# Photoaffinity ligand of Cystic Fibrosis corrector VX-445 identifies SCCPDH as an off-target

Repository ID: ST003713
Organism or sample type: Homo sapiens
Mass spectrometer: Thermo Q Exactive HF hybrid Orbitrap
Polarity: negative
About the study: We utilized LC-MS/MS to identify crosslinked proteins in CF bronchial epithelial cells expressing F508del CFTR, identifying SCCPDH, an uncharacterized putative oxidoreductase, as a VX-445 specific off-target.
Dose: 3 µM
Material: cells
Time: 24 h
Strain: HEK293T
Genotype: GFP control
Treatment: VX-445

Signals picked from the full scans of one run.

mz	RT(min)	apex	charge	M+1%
128.996	2.75	2.9e4	-	-
230.988	2.75	2.4e4	-	-
174.998	2.75	2.3e4	-	-
466.997	2.75	2.2e4	-	-
190.993	2.76	2.5e4	-	-
493.013	2.76	2.3e4	-	-
223.008	2.76	2.3e4	-	-
178.815	2.76	7.1e4	-	-
285.001	2.76	3.3e4	-	-
349.013	2.76	3.3e4	-	-
828.565	2.76	2.8e4	-	-
479.034	2.76	2.5e4	-	-
601.031	2.76	2.1e4	-	-
431.033	2.76	2.1e4	-	-
479.016	2.76	2.1e4	-	-
563.016	2.76	2.1e4	-	-
271.001	2.76	3.3e4	-	-
204.791	2.76	3.3e4	-	-
238.995	2.76	3.1e4	-	-
427.021	2.76	2.3e4	-	-
272.997	2.76	2.3e4	-	-
197.807	2.76	2.2e4	-	-
835.537	2.77	1.2e5	1	54
368.999	2.77	4.7e4	-	-
131.054	2.77	3.9e4	-	-
334.997	2.77	3.1e4	-	-
491.016	2.77	2.4e4	-	-
212.998	2.77	2.3e4	-	-
319.039	2.77	2.2e4	-	-
384.994	2.77	2.4e4	-	-
575.017	2.77	2.2e4	-	-
88.040	2.78	1.8e5	-	-
242.065	2.78	3.7e4	-	-
236.999	2.78	2.8e4	-	-
523.023	2.78	2.3e4	-	-
406.996	2.78	2.2e4	-	-
403.001	2.78	2.4e4	-	-
589.032	2.78	2.3e4	-	-
244.985	2.78	2.1e4	-	-
485.005	2.79	2.8e4	-	-
232.932	2.79	2.5e4	-	-
413.025	2.79	2.5e4	-	-
865.574	2.79	2.2e4	-	-
213.004	2.79	2.2e4	-	-
182.987	2.79	2.8e4	-	-
136.862	2.79	2.2e4	-	-
551.033	2.80	2.4e4	-	-
296.997	2.80	2.3e4	-	-
189.040	2.81	2.4e4	-	-
264.991	2.81	2.4e4	-	-
235.003	2.81	2.3e4	-	-
380.999	2.81	2.2e4	-	-
322.993	2.81	2.1e4	-	-
863.568	2.82	1.2e5	1	55
367.020	2.82	2.2e4	-	-
187.941	2.83	4.7e4	-	-
324.993	2.83	2.4e4	-	-
208.984	2.83	2.3e4	-	-
188.061	2.83	1.8e5	1	8
229.952	2.83	7.1e4	-	-
230.988	2.84	2.4e4	-	-
381.019	2.85	2.7e4	-	-
186.922	2.86	2.8e4	-	-
191.073	2.86	2.7e4	-	-
106.040	2.86	1.1e5	-	-
162.838	2.87	1.7e5	-	-
136.862	2.87	5.3e4	-	-
307.002	2.87	2.9e4	-	-
298.996	2.88	2.5e4	-	-
132.867	2.88	1.5e5	-	-
526.166	2.88	2.3e4	-	-
187.860	2.89	5.9e4	-	-
106.041	2.90	1.2e5	-	-
164.835	2.91	7.0e4	-	-
162.838	2.92	2.0e5	-	-
160.841	2.93	2.2e5	-	-
134.046	2.93	2.0e5	1	9
141.867	2.93	2.9e4	-	-
128.996	2.93	2.7e4	-	-
313.052	2.93	4.6e4	-	-
178.920	2.94	6.7e4	-	-
189.858	2.94	4.0e4	-	-
180.917	2.97	2.2e4	-	-
162.022	2.97	5.8e4	-	-
106.040	2.98	1.5e5	-	-
189.033	2.98	4.9e4	-	-
106.040	3.01	5.7e4	-	-
265.083	3.01	9.9e4	1	12
269.026	3.01	2.4e4	-	-
128.996	3.02	2.3e4	-	-
146.965	3.03	2.5e4	-	-
160.061	3.04	1.7e5	1	8
212.998	3.05	2.2e4	-	-
106.041	3.07	1.0e5	-	-
136.862	3.07	5.3e4	-	-
146.982	3.10	4.4e4	-	-
192.033	3.12	2.9e4	-	-
94.995	3.13	5.0e4	-	-
334.097	3.13	3.7e4	-	-
306.058	3.15	8.8e4	-	-
